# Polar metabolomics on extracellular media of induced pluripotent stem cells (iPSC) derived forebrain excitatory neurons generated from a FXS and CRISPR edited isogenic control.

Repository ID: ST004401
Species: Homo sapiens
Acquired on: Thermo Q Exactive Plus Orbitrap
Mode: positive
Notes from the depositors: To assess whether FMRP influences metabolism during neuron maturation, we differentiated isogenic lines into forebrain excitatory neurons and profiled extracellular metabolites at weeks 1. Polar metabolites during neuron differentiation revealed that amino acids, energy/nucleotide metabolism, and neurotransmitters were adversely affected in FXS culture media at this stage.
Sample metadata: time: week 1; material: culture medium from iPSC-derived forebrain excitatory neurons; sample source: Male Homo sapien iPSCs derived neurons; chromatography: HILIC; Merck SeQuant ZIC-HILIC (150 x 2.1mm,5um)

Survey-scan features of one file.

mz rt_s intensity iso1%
150.091 496 8.3e4 -
346.097 496 8.2e4 -
162.102 496 7.7e4 -
148.087 496 7.6e4 -
291.118 496 6.8e4 -
156.064 496 6.8e4 -
163.098 496 5.2e4 -
121.065 496 5.0e4 -
142.123 497 3.6e5 -
130.044 497 3.0e5 -
147.081 497 2.7e5 -
402.128 497 2.6e5 -
109.076 497 1.8e5 -
142.134 497 1.4e5 -
154.087 497 1.4e5 -
324.115 497 1.2e5 -
349.109 497 1.1e5 -
167.090 497 8.5e4 -
359.091 497 8.3e4 -
368.063 497 8.0e4 -
413.212 497 7.7e4 -
557.099 497 7.1e4 -
158.077 497 6.9e4 -
461.139 497 6.0e4 -
179.118 497 5.7e4 -
360.061 497 5.5e4 -
164.070 497 5.4e4 -
171.109 497 4.7e4 -
105.074 497 4.5e4 -
130.054 499 2.9e5 -
147.082 499 2.8e5 -
331.092 499 1.7e5 -
194.033 499 1.1e5 -
369.061 499 1.0e5 -
96.064 499 8.2e4 -
353.074 499 7.5e4 -
163.133 499 6.3e4 -
147.019 499 6.1e4 -
130.061 499 5.9e4 -
239.149 499 5.0e4 -
418.101 499 4.1e4 -
253.023 500 1.9e5 -
85.029 500 1.6e5 -
185.032 500 1.6e5 -
358.065 500 1.5e5 -
380.047 500 1.3e5 -
186.076 500 1.2e5 -
211.029 500 1.1e5 -
210.072 500 1.1e5 -
169.986 500 8.2e4 -
505.148 500 4.8e4 -
156.070 502 4.2e5 -
138.103 502 2.9e5 -
126.022 502 2.0e5 -
315.115 502 1.8e5 -
337.097 502 1.4e5 -
156.061 502 9.5e4 -
85.042 502 6.4e4 -
315.127 502 5.7e4 -
106.053 502 5.2e4 -
163.086 502 4.9e4 -
109.102 502 4.9e4 -
193.122 502 3.7e4 -
209.033 503 3.1e5 -
260.074 503 1.1e5 -
226.050 503 1.0e5 -
112.040 503 9.7e4 -
153.066 503 9.4e4 -
103.087 503 8.8e4 -
181.097 503 6.5e4 -
155.154 503 6.2e4 -
149.060 503 4.1e4 -
367.066 505 2.6e5 -
255.097 505 1.5e5 -
232.040 505 1.3e5 -
148.087 505 8.8e4 -
168.113 505 7.0e4 -
167.081 505 6.5e4 -
178.098 505 6.4e4 -
171.109 505 5.1e4 -
179.093 505 5.0e4 -
105.111 505 4.6e4 -
140.107 505 4.6e4 -
146.093 506 2.4e5 -
166.097 506 1.1e5 -
312.066 506 1.0e5 -
225.087 506 8.4e4 -
118.075 506 4.7e4 -
731.163 508 2.8e5 56
250.092 508 1.4e5 -
220.082 508 7.6e4 -
291.088 508 7.5e4 -
353.207 508 5.2e4 -
138.091 508 5.0e4 -
209.128 508 5.0e4 -
160.097 508 4.6e4 -
124.059 508 4.5e4 -
152.107 508 4.2e4 -
224.134 508 3.3e4 -
381.079 509 2.3e5 -
87.056 509 1.8e5 -
177.025 509 1.7e5 -
211.108 509 1.1e5 -
155.043 509 8.0e4 -
295.114 509 6.1e4 -
200.066 509 6.0e4 -
148.060 509 5.5e4 -
276.119 509 5.2e4 -
145.050 509 4.6e4 -
202.097 510 1.2e5 -
118.091 510 1.1e5 -
83.086 510 6.6e4 -
284.197 510 6.6e4 -
164.082 510 6.6e4 -
226.082 510 5.8e4 -
97.029 510 5.5e4 -
127.039 510 5.3e4 -
168.102 510 4.6e4 -
172.169 510 4.3e4 -
180.077 510 4.1e4 -
360.150 512 1.1e5 -
190.097 512 1.0e5 -
135.092 512 6.6e4 -
144.928 512 5.8e4 -
156.101 512 4.9e4 -
103.055 512 3.6e4 -
176.092 512 2.7e4 -
214.082 513 1.7e5 -
255.018 513 8.4e4 -
149.071 513 7.4e4 -
251.989 513 6.3e4 -
387.087 513 5.8e4 -
197.129 513 4.3e4 -
239.149 513 3.9e4 -
240.108 513 3.8e4 -
126.066 515 1.5e5 -
128.954 515 1.5e5 -
156.092 515 6.3e4 -
120.045 515 6.0e4 -
126.103 515 5.3e4 -
138.055 515 5.0e4 -
118.092 515 4.8e4 -
167.118 515 4.7e4 -
108.056 515 4.6e4 -
199.108 515 4.5e4 -
109.040 515 4.3e4 -
225.016 515 4.3e4 -
194.137 515 3.3e4 -
205.097 515 3.1e4 -
200.041 516 1.9e5 -
155.082 516 7.2e4 -
267.097 516 4.9e4 -
164.128 516 4.5e4 -
91.095 516 4.3e4 -
155.045 516 4.1e4 -
219.073 516 4.0e4 -
83.050 516 3.7e4 -
131.082 516 3.3e4 -
100.051 516 3.2e4 -
102.055 518 3.4e5 -
339.264 518 6.1e4 -
183.149 518 4.9e4 -
236.164 518 3.5e4 -
118.099 518 3.3e4 -
156.058 519 1.3e5 -
156.014 519 6.9e4 -
305.070 519 5.6e4 -
156.093 519 5.5e4 -
411.128 519 5.3e4 -
298.113 519 4.6e4 -
187.108 519 3.8e4 -
194.081 519 2.7e4 -
111.069 521 2.2e5 -
84.064 521 1.1e5 -
87.045 521 9.1e4 -
288.015 521 6.6e4 -
368.168 521 4.8e4 -
146.118 521 4.4e4 -
89.060 521 3.6e4 -
600.135 522 8.2e4 -
161.096 522 8.1e4 -
112.112 522 6.2e4 -
185.023 522 4.6e4 -
190.071 523 1.3e5 -
600.283 523 1.3e5 -
222.112 523 9.4e4 -
139.988 523 7.3e4 -
244.078 523 7.2e4 -
509.093 523 4.8e4 -
180.033 523 4.6e4 -
405.199 523 4.2e4 -
143.039 523 3.4e4 -
109.101 523 3.0e4 -
156.082 525 4.3e5 -
82.053 525 1.7e5 -
361.101 525 1.5e5 -
156.087 525 1.4e5 -
382.068 525 1.0e5 -
214.067 525 8.7e4 -
398.046 525 8.2e4 -
156.014 525 7.7e4 -
230.045 525 7.6e4 -
267.012 525 5.8e4 -
170.092 525 5.5e4 -
404.062 525 4.4e4 -
312.047 525 3.7e4 -
140.986 525 3.5e4 -
367.164 526 3.7e5 -
277.038 526 1.5e5 -
198.087 526 1.2e5 -
338.104 526 1.2e5 -
339.107 526 6.7e4 -
601.134 526 4.7e4 -
198.123 526 3.3e4 -
233.062 528 2.9e5 17
111.069 528 2.4e5 -
317.039 528 1.9e5 -
582.273 528 1.8e5 42
115.089 528 1.8e5 -
76.040 528 1.7e5 -
290.066 528 1.5e5 -
138.066 528 1.4e5 -
220.040 528 1.2e5 -
260.055 528 1.0e5 -
319.034 528 9.1e4 -
219.029 528 6.6e4 -
360.086 528 6.2e4 -
110.065 528 5.2e4 -
170.129 528 4.7e4 -
208.170 528 3.2e4 -
255.044 529 2.9e5 10
271.021 529 2.7e5 -
135.067 529 1.6e5 -
148.060 529 1.6e5 -
249.039 529 1.5e5 -
110.075 529 1.4e5 -
203.051 529 1.2e5 -
88.058 529 1.1e5 -
154.123 529 4.6e4 -
267.050 529 4.4e4 -
173.041 529 4.0e4 -
118.099 529 4.0e4 -
115.050 529 3.7e4 -
197.092 529 2.7e4 -
81.045 531 2.8e5 -
263.146 531 2.3e5 -
461.138 531 1.0e5 -
602.131 531 5.0e4 -
265.154 531 5.0e4 -
423.182 531 4.9e4 -
341.016 531 4.3e4 -
288.192 531 4.3e4 -
656.252 531 4.2e4 -
118.061 531 4.2e4 -
215.094 531 4.1e4 -
175.098 531 3.8e4 -
146.165 532 1.8e5 -
110.060 532 1.8e5 -
203.223 532 1.6e5 -
156.096 532 1.3e5 -
339.021 532 9.9e4 -
358.113 532 8.7e4 -
169.046 532 6.9e4 -
199.986 532 6.9e4 -
376.051 532 6.3e4 -
180.077 532 5.8e4 -
176.092 532 4.7e4 -
193.122 532 4.7e4 -
516.072 532 4.0e4 -
167.093 532 3.9e4 -
84.056 532 3.6e4 -
299.066 532 3.3e4 -
207.107 534 5.0e4 -
340.111 534 4.8e4 -
75.094 534 3.6e4 -
118.074 534 3.3e4 -
240.108 534 3.1e4 -
203.184 534 2.9e4 -
186.149 534 2.9e4 -
159.076 535 2.0e5 -
176.103 535 1.7e5 -
161.096 535 7.7e4 -
127.123 535 6.3e4 -
196.039 535 5.5e4 -
155.154 535 5.1e4 -
240.142 535 4.8e4 -
249.054 535 4.2e4 -
135.092 535 4.1e4 -
201.160 535 4.1e4 -
170.117 535 3.9e4 -
180.062 536 1.1e5 -
266.087 536 6.7e4 -
183.989 536 5.1e4 -
226.082 536 5.0e4 -
209.038 536 4.8e4 -
146.118 536 2.9e4 -
173.129 536 2.8e4 -
194.092 536 2.4e4 -
205.971 538 5.4e4 -
268.104 538 3.5e4 -
128.954 539 2.4e5 -
168.012 539 9.1e4 -
225.016 539 8.8e4 -
189.994 539 5.7e4 -
138.058 539 5.6e4 -
206.055 539 5.5e4 -
118.083 541 8.8e4 -
169.072 541 4.9e4 -
143.049 541 3.9e4 -
94.047 541 3.8e4 -
111.092 542 3.7e5 -
179.154 542 1.9e5 -
148.133 542 1.0e5 -
82.066 542 3.6e4 -
188.071 542 3.3e4 -
149.060 542 2.6e4 -
251.989 544 6.9e4 -
234.016 544 5.0e4 -
219.073 545 7.1e4 -
143.118 545 4.0e4 -
194.137 545 3.8e4 -
88.087 545 3.3e4 -
179.118 545 3.0e4 -
224.134 545 2.8e4 -
70.066 547 2.2e5 -
124.041 547 2.0e5 -
218.039 547 9.4e4 -
197.008 547 6.8e4 -
115.964 547 5.9e4 -
401.060 547 4.0e4 -
279.101 547 3.3e4 -
226.122 547 3.2e4 -
167.090 547 3.1e4 -
212.033 547 3.1e4 -
208.170 547 3.0e4 -
160.097 547 2.9e4 -
95.086 547 2.6e4 -
167.013 548 4.3e4 -
176.092 548 4.0e4 -
258.031 548 3.7e4 -
191.093 548 2.9e4 -
221.074 548 2.7e4 -
137.984 550 8.9e4 -
162.929 550 5.1e4 -
101.060 550 3.3e4 -
155.045 550 3.1e4 -
168.102 550 3.0e4 -
118.093 550 2.3e4 -
417.377 550 2.1e4 -
155.982 551 5.5e4 -
235.181 551 2.9e4 -
134.081 551 2.6e4 -
100.112 553 3.4e5 -
192.033 553 3.0e5 -
278.087 553 2.8e5 18
122.007 553 9.4e4 -
318.079 553 9.2e4 -
260.076 553 8.4e4 -
165.068 553 5.6e4 -
340.061 553 5.6e4 -
220.920 553 3.3e4 -
118.099 553 3.0e4 -
146.027 554 1.6e5 -
235.996 554 5.0e4 -
298.052 554 4.8e4 -
157.028 554 4.5e4 -
203.956 554 3.2e4 -
175.098 554 3.0e4 -
128.954 555 3.8e5 -
120.972 555 7.8e4 -
186.944 555 7.6e4 -
202.922 555 6.6e4 -
181.031 555 6.2e4 -
144.928 555 5.0e4 -
171.959 555 3.4e4 -
118.074 555 3.4e4 -
253.984 555 3.3e4 -
150.027 555 2.9e4 -
116.002 555 2.6e4 -
147.065 555 2.6e4 -
111.069 557 7.8e4 -
195.974 557 5.4e4 -
136.950 557 4.8e4 -
135.081 557 3.7e4 -
171.138 557 3.5e4 -
143.011 557 3.0e4 -
100.025 557 2.6e4 -
288.978 557 2.3e4 -
289.976 558 3.9e4 -
106.053 558 3.8e4 -
143.049 558 2.9e4 -
161.096 560 6.9e4 -
96.958 560 6.4e4 -
204.087 560 2.7e4 -
366.109 561 3.6e4 -
132.056 561 3.0e4 -
394.145 563 3.6e5 15
416.127 563 9.1e4 -
164.107 563 3.0e4 -
260.124 563 2.6e4 -
